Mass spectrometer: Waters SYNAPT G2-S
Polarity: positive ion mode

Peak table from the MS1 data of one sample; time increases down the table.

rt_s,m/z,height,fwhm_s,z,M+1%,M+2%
562,663.868,2.3e3,6,2,77,-
562,688.359,2.3e3,5,2,82,-
562,685.881,2.2e3,5,2,65,-
562,680.373,2.2e3,6,2,74,-
562,696.347,7.9e2,4,-,-,-
562,644.892,6.6e2,4,-,-,-
562,343.131,5.2e2,28,-,-,-
562,140.951,4.6e2,14,-,-,-
562,142.986,4.6e2,38,-,-,-
562,421.147,4.0e2,33,-,-,-
563,641.856,2.6e3,6,2,63,-
563,644.334,2.5e3,6,2,73,-
563,609.379,2.5e3,7,2,91,-
563,219.990,2.4e3,7,-,-,-
563,619.843,2.2e3,6,2,68,-
563,204.981,1.4e3,7,-,-,-
563,331.128,1.4e3,10,-,-,-
563,221.985,9.7e2,6,-,-,-
563,383.308,8.7e2,20,-,-,-
563,407.175,8.6e2,23,-,-,-
563,348.126,8.5e2,6,-,-,-
563,601.367,7.5e2,5,-,-,-
563,282.278,5.8e2,8,-,-,-
563,213.164,4.5e2,9,-,-,-
564,600.308,2.1e3,6,2,82,-
564,346.131,2.1e3,7,-,-,-
564,597.829,2.0e3,6,2,67,-
564,578.294,1.5e3,6,2,66,-
564,570.307,1.4e3,7,2,84,-
564,344.130,9.1e2,7,-,-,-
564,337.138,6.8e2,6,-,-,-
564,578.851,6.5e2,5,2,84,-
564,403.110,4.2e2,31,-,-,-
564,125.965,4.2e2,30,-,-,-
566,545.816,2.2e3,6,2,66,-
566,565.352,1.8e3,6,2,62,-
566,592.318,1.5e3,8,2,91,-
566,543.339,1.3e3,7,2,58,-
566,526.281,1.3e3,6,-,-,-
566,575.817,1.2e3,7,2,70,-
566,548.293,1.2e3,7,-,-,-
566,556.280,1.1e3,7,-,-,-
566,553.804,1.1e3,5,2,68,-
566,531.790,1.1e3,5,-,-,-
566,1024.618,8.3e2,5,-,-,-
567,523.804,2.2e3,6,2,51,-
567,501.791,2.1e3,6,2,65,-
567,479.777,1.7e3,6,2,60,-
567,504.267,1.4e3,6,-,-,-
567,521.326,1.3e3,6,-,-,-
567,980.592,1.2e3,6,-,-,-
567,534.267,1.2e3,6,2,57,-
567,499.312,1.1e3,7,-,-,-
567,512.254,1.0e3,7,-,-,-
567,1001.521,1.0e3,8,1,86,-
567,163.149,9.5e2,4,-,-,-
567,509.778,9.2e2,6,-,-,-
567,281.172,7.0e2,9,-,-,-
567,118.065,6.9e2,17,-,-,-
567,876.525,6.7e2,4,-,-,-
567,477.186,4.4e2,63,-,-,-
567,295.225,4.0e2,10,-,-,-
568,897.495,2.5e3,5,1,55,-
568,936.567,2.1e3,6,1,56,-
568,401.287,1.8e3,4,-,-,-
568,957.496,1.7e3,6,1,57,-
568,941.522,1.6e3,6,1,60,-
568,457.765,1.5e3,6,2,45,-
568,482.256,1.2e3,6,-,-,-
568,105.070,1.2e3,8,-,-,-
568,490.243,1.0e3,6,-,-,-
568,438.230,8.3e2,5,-,-,-
568,468.229,6.6e2,4,-,-,-
568,435.752,6.2e2,4,-,-,-
568,487.764,5.8e2,5,-,-,-
568,373.234,5.6e2,4,-,-,-
569,357.261,2.0e3,5,-,-,-
569,263.237,1.9e3,9,-,-,-
569,831.488,1.1e3,6,-,-,-
569,832.495,1.1e3,5,-,-,-
569,460.242,1.0e3,5,2,53,-
569,321.240,9.2e2,13,-,-,-
569,664.461,8.2e2,9,-,-,-
569,641.365,8.2e2,10,-,-,-
569,345.245,7.8e2,4,-,-,-
569,445.313,7.7e2,4,-,-,-
569,424.144,7.5e2,76,-,-,-
569,669.418,7.5e2,9,-,-,-
569,335.218,7.0e2,13,-,-,-
569,875.512,6.6e2,4,-,-,-
569,335.279,4.4e2,5,-,-,-
569,143.959,4.3e2,24,-,-,-
570,338.267,2.5e3,4,-,-,-
570,329.209,1.7e3,5,-,-,-
570,787.462,1.7e3,6,1,64,-
570,576.410,1.6e3,4,1,37,-
570,581.364,1.4e3,9,1,37,-
570,597.336,1.2e3,8,-,-,-
570,620.436,1.2e3,4,-,-,-
570,625.391,1.0e3,10,-,-,-
